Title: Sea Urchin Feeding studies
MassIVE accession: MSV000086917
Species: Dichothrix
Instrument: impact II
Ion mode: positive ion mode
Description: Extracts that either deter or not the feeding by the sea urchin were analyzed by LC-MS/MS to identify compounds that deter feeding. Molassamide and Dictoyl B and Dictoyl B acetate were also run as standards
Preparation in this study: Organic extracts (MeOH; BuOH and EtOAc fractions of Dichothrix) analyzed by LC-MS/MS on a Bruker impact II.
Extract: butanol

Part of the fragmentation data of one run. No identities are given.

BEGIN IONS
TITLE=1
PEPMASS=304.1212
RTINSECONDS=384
285.1231 999
257.1281 942
229.1331 489
228.0899 168
215.0808 166
212.1078 112
200.0958 106
162.0545 100
137.0455 132
122.0590 51
105.0690 67
END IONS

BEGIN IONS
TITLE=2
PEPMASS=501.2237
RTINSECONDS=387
501.2247 999
308.1281 206
150.0911 372
130.0865 52
END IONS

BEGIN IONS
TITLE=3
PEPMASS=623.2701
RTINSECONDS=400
303.1344 999
285.1234 74
257.1289 574
END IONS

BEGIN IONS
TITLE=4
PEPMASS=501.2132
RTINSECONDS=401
501.2146 999
359.1190 44
308.1282 103
244.0972 99
150.0909 371
130.0861 79
END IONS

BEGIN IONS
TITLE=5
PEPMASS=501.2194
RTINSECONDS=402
501.2203 999
308.1292 195
244.0963 74
150.0910 466
130.0869 138
END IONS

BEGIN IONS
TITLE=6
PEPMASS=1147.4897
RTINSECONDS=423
1129.4807 39
1067.5314 107
1049.5206 999
985.5194 22
699.4057 28
547.2422 181
529.2349 25
513.2924 73
499.2910 37
434.1588 254
420.1580 197
416.1492 237
400.2076 95
386.2068 558
382.1976 160
351.1229 34
295.1666 60
250.0746 64
243.0796 67
209.1284 135
181.1328 26
150.0911 119
END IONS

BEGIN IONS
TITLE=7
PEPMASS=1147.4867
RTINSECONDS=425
1129.4868 33
1069.4911 64
1067.5345 116
1049.5214 999
699.4075 22
547.2426 192
513.2907 85
434.1595 242
420.1590 202
416.1489 222
400.2082 88
386.2076 544
382.1975 169
351.1225 39
322.2112 20
295.1650 82
250.0753 58
243.0796 72
209.1282 127
181.1331 24
150.0910 111
END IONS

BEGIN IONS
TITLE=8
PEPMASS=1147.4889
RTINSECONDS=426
1069.4906 124
1067.5339 122
1049.5215 999
985.5208 22
699.4089 31
547.2433 152
513.2930 96
499.2908 43
434.1592 232
420.1585 244
416.1491 216
400.2085 120
386.2072 526
382.1977 205
351.1228 33
295.1664 84
250.0741 46
243.0793 80
209.1284 117
181.1341 26
150.0909 121
END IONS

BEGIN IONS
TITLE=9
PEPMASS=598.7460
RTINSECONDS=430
549.7614 999
540.7565 56
420.1918 32
351.1199 23
295.1659 53
261.1621 33
250.0745 156
243.1123 75
220.1338 31
215.1181 127
187.1239 22
158.0808 357
150.0910 496
120.0810 50
84.0806 33
72.0799 38
END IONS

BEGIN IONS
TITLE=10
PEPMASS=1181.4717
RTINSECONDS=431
1163.4584 29
1101.5134 107
1083.5035 999
1065.4949 20
1019.5032 22
834.4368 27
733.3892 42
715.3843 24
547.2420 330
533.2762 57
529.2322 43
483.2437 22
434.1584 422
420.1909 787
416.1480 357
390.1319 67
356.1959 39
351.1216 43
250.0738 72
243.1125 166
215.1174 45
150.0907 88
END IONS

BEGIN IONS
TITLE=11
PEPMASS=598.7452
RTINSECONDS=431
549.7607 999
540.7562 54
295.1672 49
250.0740 187
215.1174 137
170.0961 30
158.0811 386
150.0909 566
120.0800 48
72.0796 49
END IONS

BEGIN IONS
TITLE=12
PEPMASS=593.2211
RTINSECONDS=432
553.2394 999
543.2418 74
521.2380 50
308.1284 493
158.0807 98
150.0904 358
72.0800 55
END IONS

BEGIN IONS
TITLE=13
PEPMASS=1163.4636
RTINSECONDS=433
1083.5052 999
1064.5646 132
547.2434 156
533.2751 41
434.1588 299
420.1917 722
416.1485 347
390.1326 68
351.1232 47
250.0739 112
243.1125 282
215.1187 77
150.0910 151
END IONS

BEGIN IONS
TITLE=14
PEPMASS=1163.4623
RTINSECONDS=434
1083.5056 999
1064.5599 128
733.3933 27
547.2449 159
434.1591 285
420.1927 676
416.1491 365
390.1339 77
382.2000 38
356.1975 39
311.1739 24
295.1651 43
250.0741 109
243.1130 299
215.1187 79
150.0909 154
END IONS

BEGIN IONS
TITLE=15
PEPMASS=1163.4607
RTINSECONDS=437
1083.5038 999
1064.5632 146
547.2419 146
434.1581 279
420.1912 701
416.1475 329
390.1330 71
351.1211 37
250.0740 110
243.1120 260
215.1179 65
158.0812 22
150.0909 125
END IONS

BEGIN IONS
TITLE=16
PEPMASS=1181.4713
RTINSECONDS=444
1163.4647 39
1101.5116 96
1083.5027 999
1019.5042 49
749.3318 38
547.2424 201
529.2313 32
434.1582 226
420.1908 481
416.1479 213
382.1956 60
351.1215 31
250.0736 56
243.1116 162
215.1192 40
150.0907 76
END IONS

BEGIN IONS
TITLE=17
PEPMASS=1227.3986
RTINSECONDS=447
1209.3893 46
1147.4406 177
1145.4385 129
1129.4312 999
1127.4308 812
880.3647 35
779.3185 31
577.2020 31
547.2432 514
498.1016 37
466.1162 338
464.1188 354
434.1596 598
416.1486 479
382.1975 80
351.1213 81
250.0740 109
209.1280 148
END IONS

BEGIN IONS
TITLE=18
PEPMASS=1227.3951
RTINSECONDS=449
1209.3866 40
1147.4385 195
1145.4431 140
1129.4309 999
1127.4313 827
880.3616 32
779.3151 43
547.2430 580
500.0990 52
466.1153 383
464.1180 413
434.1588 636
416.1481 480
390.1336 79
351.1209 88
250.0743 99
228.0012 52
209.1283 151
END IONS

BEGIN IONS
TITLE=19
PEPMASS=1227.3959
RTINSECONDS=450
1209.3870 45
1149.4049 99
1147.4319 183
1145.4456 147
1129.4282 999
1127.4294 800
547.2430 500
529.2324 62
500.1002 77
466.1158 339
464.1176 361
434.1588 637
416.1485 454
390.1328 79
382.1990 86
351.1217 99
250.0742 118
209.1279 160
END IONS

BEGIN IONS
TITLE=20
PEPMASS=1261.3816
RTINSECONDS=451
1243.3770 31
1181.4261 178
1179.4255 143
1163.4138 999
1161.4156 842
1143.4056 27
914.3463 33
813.3010 48
613.1812 28
547.2431 626
529.2314 61
500.1001 297
498.1020 320
434.1588 717
416.1480 548
390.1333 83
351.1224 73
250.0743 116
243.1125 170
228.0006 37
END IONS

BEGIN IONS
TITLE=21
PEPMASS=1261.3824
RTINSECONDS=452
1243.3694 36
1181.4233 186
1179.4258 126
1163.4143 999
1161.4147 867
1145.4008 29
1143.4032 21
1099.4182 24
914.3466 34
912.3480 27
813.2974 54
811.2993 36
613.1852 31
611.1859 34
547.2424 725
529.2329 81
500.0996 382
498.1016 374
483.2459 38
434.1587 798
416.1485 625
390.1323 92
356.1971 49
351.1218 80
250.0740 98
243.1124 170
228.0026 38
158.0809 23
END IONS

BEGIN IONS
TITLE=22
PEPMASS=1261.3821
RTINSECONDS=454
1243.3693 37
1181.4229 181
1179.4249 143
1163.4132 999
1161.4139 815
1145.4041 30
914.3456 32
912.3469 27
813.2990 52
811.2996 43
613.1843 42
611.1840 30
565.2554 22
547.2425 810
529.2321 77
500.0995 399
498.1014 430
483.2445 47
434.1583 849
416.1480 628
390.1333 109
356.1960 50
351.1224 106
298.1754 25
250.0741 120
243.1127 173
215.1177 46
158.0815 21
END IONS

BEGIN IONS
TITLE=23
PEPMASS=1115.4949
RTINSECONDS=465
1035.5369 999
834.4373 21
733.3915 29
715.3799 24
533.2756 54
499.2753 231
488.2532 37
481.2641 45
453.2714 24
420.1910 756
404.2020 23
386.1918 387
368.1808 830
356.1965 61
350.2081 26
342.1666 27
328.2024 24
311.1753 43
308.1276 40
303.1544 36
295.1647 89
283.1800 22
243.1124 374
215.1175 110
202.1070 106
187.1226 38
174.1121 70
150.0907 150
END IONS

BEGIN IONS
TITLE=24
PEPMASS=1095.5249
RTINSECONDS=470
1015.5681 999
800.4537 20
699.4066 30
681.3969 26
513.2911 196
499.2913 50
495.2803 37
454.2693 36
400.2074 282
386.2068 771
382.1967 732
350.2075 27
322.2121 46
317.1705 43
295.1650 78
277.1906 37
274.1439 66
216.1227 126
209.1279 284
188.1277 82
181.1329 91
153.1381 22
150.0908 111
END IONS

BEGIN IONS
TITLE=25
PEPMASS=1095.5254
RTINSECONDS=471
1015.5685 999
699.4052 33
681.3968 24
513.2911 205
499.2905 58
495.2802 38
467.2856 21
454.2692 45
400.2069 284
386.2065 799
382.1963 745
356.1821 24
350.2073 29
322.2122 54
317.1706 41
295.1647 82
277.1906 37
274.1438 65
216.1228 124
209.1279 308
188.1281 81
181.1330 86
153.1383 20
150.0906 108
END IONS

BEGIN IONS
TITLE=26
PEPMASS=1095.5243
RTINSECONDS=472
1095.5265 24
1015.5682 903
699.4073 37
681.3951 30
513.2913 276
499.2901 78
495.2812 42
467.2871 26
454.2687 53
400.2073 377
387.2102 226
386.2069 999
383.1997 184
382.1967 957
356.1819 28
350.2073 35
322.2116 66
317.1714 51
295.1649 97
277.1905 48
274.1435 79
249.1956 24
216.1226 154
209.1280 369
188.1279 105
181.1331 114
153.1378 29
150.0908 143
END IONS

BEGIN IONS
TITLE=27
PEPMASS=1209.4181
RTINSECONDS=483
1129.4645 812
1127.4639 696
811.3008 37
513.2916 316
500.1008 271
498.1028 312
400.2075 519
382.1967 999
373.0742 36
356.1949 86
317.1701 64
243.1126 353
216.1226 197
188.1284 156
120.0801 42
END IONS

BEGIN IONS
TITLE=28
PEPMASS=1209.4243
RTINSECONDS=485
1129.4637 618
1127.4633 508
811.2976 21
513.2921 287
500.1018 283
498.1031 273
400.2079 410
382.1974 999
356.1958 80
317.1703 65
298.1780 30
243.1131 341
228.0026 75
216.1235 183
188.1275 144
120.0807 28
END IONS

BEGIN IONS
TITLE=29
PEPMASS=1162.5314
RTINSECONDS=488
1144.5189 131
1082.5729 289
1064.5624 999
822.4604 22
645.3802 22
510.2922 27
420.1909 823
400.2086 34
382.1966 48
243.1123 160
215.1171 38
150.0905 91
END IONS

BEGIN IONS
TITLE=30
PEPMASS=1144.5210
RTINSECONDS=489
1064.5631 999
1049.5531 89
510.2916 28
420.1908 674
400.2063 51
382.1973 97
243.1120 288
215.1173 80
187.1230 26
150.0904 132
120.0799 21
END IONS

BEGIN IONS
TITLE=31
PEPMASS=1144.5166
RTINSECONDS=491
1144.5195 37
1064.5634 999
1049.5531 138
513.2905 45
420.1911 685
382.1962 142
243.1124 305
215.1178 85
188.1287 28
150.0907 140
END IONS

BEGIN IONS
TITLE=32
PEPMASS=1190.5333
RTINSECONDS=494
1172.5278 84
1110.5795 999
1094.5758 112
1092.5701 619
464.1175 29
368.1800 26
END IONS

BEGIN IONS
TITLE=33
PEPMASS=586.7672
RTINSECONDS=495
547.2885 581
546.7878 999
216.1222 101
188.1279 850
150.0907 389
86.0963 107
END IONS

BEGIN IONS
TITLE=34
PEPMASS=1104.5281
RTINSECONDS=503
1104.5336 35
1086.5145 999
1022.5170 61
927.4266 26
844.4428 29
550.2868 58
503.1954 114
420.1583 702
409.2072 105
392.1992 44
391.1965 209
384.2121 209
356.1604 108
326.1166 151
308.1599 69
295.1650 158
262.1182 32
243.0794 821
225.1235 52
215.1381 273
197.1285 62
179.0811 146
167.0810 25
162.0546 140
150.0909 174
END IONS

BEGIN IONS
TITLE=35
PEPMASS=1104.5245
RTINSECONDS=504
1104.5308 43
1086.5149 999
1022.5164 48
927.4238 25
844.4425 26
550.2861 55
503.1948 94
420.1578 701
409.2076 113
392.2003 36
391.1970 189
384.2122 209
356.1595 95
326.1166 150
308.1601 66
295.1649 165
250.1181 36
243.0792 754
225.1222 53
215.1384 254
197.1280 65
179.0809 150
167.0807 25
162.0543 138
150.0907 162
END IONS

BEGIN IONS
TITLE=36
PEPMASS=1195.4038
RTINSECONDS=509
1180.4525 29
1115.4465 708
1113.4462 621
914.3454 20
813.3016 26
611.1837 22
499.2749 339
498.1010 322
481.2661 55
453.2699 24
404.2029 22
386.1915 492
373.0740 36
368.1808 999
356.1959 55
311.1777 30
303.1541 53
243.1124 349
228.0020 61
215.1176 105
202.1068 142
187.1226 23
174.1117 66
120.0801 29
END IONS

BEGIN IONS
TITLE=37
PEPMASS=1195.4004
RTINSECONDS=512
1180.4561 57
1118.5349 33
1117.4509 112
1115.4467 787
1113.4484 659
1098.5264 253
813.2990 25
611.1865 27
499.2756 395
498.1015 395
481.2655 59
454.1530 106
420.1920 27
400.2077 41
386.1915 568
382.1965 45
373.0761 40
368.1807 999
303.1549 58
243.1122 439
228.0014 70
215.1179 133
202.1069 137
187.1226 46
174.1122 74
120.0796 33
END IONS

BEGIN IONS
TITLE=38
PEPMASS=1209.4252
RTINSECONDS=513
1190.4484 110
1129.4644 738
1110.4879 699
1108.4912 378
645.3770 34
513.2914 340
500.0995 303
498.1014 329
466.1165 282
464.1166 256
400.2085 509
382.1967 999
317.1703 69
243.1126 259
216.1232 156
209.1288 98
181.1334 30
END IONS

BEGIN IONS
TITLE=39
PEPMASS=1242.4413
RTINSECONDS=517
1224.4315 141
1222.4286 118
1162.4827 380
1160.4844 305
1144.4728 999
1142.4739 851
645.3806 54
510.2933 43
500.0998 367
498.1014 408
400.2089 43
382.1968 73
243.1120 142
228.0017 40
215.1166 41
END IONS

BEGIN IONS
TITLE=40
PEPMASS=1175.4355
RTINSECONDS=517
1095.4772 769
1093.4780 616
579.1997 23
513.2913 303
495.2816 42
466.1160 334
464.1171 342
400.2078 415
382.1969 999
373.0744 32
354.0528 25
317.1699 52
277.1896 42
228.0015 50
216.1226 175
209.1282 260
188.1278 107
181.1333 86
153.1384 22
END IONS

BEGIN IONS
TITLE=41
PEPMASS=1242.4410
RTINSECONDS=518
1224.4282 142
1222.4286 97
1162.4828 386
1160.4835 314
1144.4723 999
1142.4728 869
645.3805 59
510.2913 51
500.1000 453
498.1013 511
400.2068 56
382.1966 80
243.1118 166
228.0016 49
215.1185 56
187.1222 21
END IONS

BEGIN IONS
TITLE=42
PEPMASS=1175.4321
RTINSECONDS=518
1095.4771 775
1093.4777 667
779.3179 22
761.3026 25
579.1990 24
513.2913 328
495.2821 40
466.1166 344
464.1178 369
400.2075 451
382.1967 999
356.1821 35
317.1700 60
298.1772 26
277.1903 35
228.0017 68
216.1234 172
209.1279 289
188.1280 109
END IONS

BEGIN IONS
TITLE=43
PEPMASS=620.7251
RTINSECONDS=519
572.7404 570
571.7404 555
382.1976 28
317.1709 41
243.1134 99
230.0000 177
228.0018 190
216.1226 212
188.1280 999
86.0959 95
72.0796 45
END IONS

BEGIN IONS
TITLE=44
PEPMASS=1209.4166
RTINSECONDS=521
1129.4622 813
1127.4624 663
513.2914 361
500.1002 280
498.1024 288
464.1185 29
400.2069 471
382.1966 999
356.1887 75
317.1702 59
243.1116 281
228.0007 59
216.1223 188
188.1280 112
END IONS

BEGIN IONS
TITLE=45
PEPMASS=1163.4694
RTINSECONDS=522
1148.5840 742
1147.5773 145
1146.5681 161
1083.5131 999
612.3217 58
513.2916 268
456.1506 102
454.1519 448
420.1909 610
400.2068 415
382.1970 954
329.1273 48
324.1548 373
295.1655 49
243.1125 598
231.1340 88
216.1224 187
209.1280 47
188.1278 96
184.0521 67
150.0907 166
END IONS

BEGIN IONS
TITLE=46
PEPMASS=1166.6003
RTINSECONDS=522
1149.5851 625
1148.5815 999
1147.5791 67
1146.5648 62
1083.5114 432
733.3895 40
612.3231 75
513.2908 186
499.2391 100
464.1169 64
456.1505 122
454.1520 290
437.2393 123
420.1908 758
400.2079 307
382.1963 643
342.1657 105
324.1549 775
311.1753 56
295.1651 49
283.1780 37
243.1123 557
231.1332 173
215.1178 179
188.1277 107
158.0802 108
150.0909 195
120.0806 50
END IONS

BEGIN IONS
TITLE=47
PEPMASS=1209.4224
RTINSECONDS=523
1129.4612 796
1127.4625 623
1110.4878 95
1108.4875 46
914.3549 24
811.3008 33
611.1862 27
513.2924 339
500.1002 267
498.1022 279
495.2812 48
466.1182 46
400.2072 472
382.1966 999
373.0753 32
356.1939 76
317.1711 72
298.1747 26
243.1127 310
228.0020 67
216.1231 180
188.1278 119
120.0803 21
END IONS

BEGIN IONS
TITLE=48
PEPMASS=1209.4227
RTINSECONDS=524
1129.4614 705
1127.4625 599
1110.4884 80
1108.4862 45
914.3464 20
813.2961 28
613.1823 23
611.1857 23
513.2910 336
500.0995 279
498.1012 296
495.2801 54
467.2844 20
466.1156 51
464.1169 39
418.2166 27
400.2067 508
382.1964 999
373.0752 24
356.1942 78
317.1694 56
311.1745 37
243.1121 261
228.0015 51
216.1221 155
188.1275 90
120.0802 25
END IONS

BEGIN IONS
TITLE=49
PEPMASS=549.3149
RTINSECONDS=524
469.7713 57
463.2374 168
449.2363 149
407.1927 98
391.1984 69
321.1530 65
295.1654 77
250.1185 94
231.1345 81
215.1167 149
179.0805 45
170.0963 223
158.0806 115
150.0907 999
142.0856 458
130.0856 141
114.0905 315
72.0795 65
END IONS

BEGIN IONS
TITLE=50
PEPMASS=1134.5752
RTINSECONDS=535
1134.5748 44
1116.5612 999
1114.5424 20
1052.5623 39
957.4719 35
733.3579 31
715.3475 33
580.3329 74
533.2440 36
467.2487 137
420.1581 496
384.2127 82
356.1617 92
326.1705 97
308.1600 909
295.1655 109
243.0794 370
215.1390 125
167.0810 76
150.0905 75
142.0858 66
END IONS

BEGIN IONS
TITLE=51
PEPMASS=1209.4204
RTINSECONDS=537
1129.4639 648
1127.4639 549
813.2980 23
811.2995 21
613.1840 21
611.1856 23
513.2917 339
500.1003 280
498.1019 272
495.2813 52
467.2852 22
400.2077 466
382.1970 999
373.0760 31
356.1945 83
317.1712 62
311.1748 32
298.1763 22
243.1125 273
228.0018 52
216.1228 138
188.1278 100
END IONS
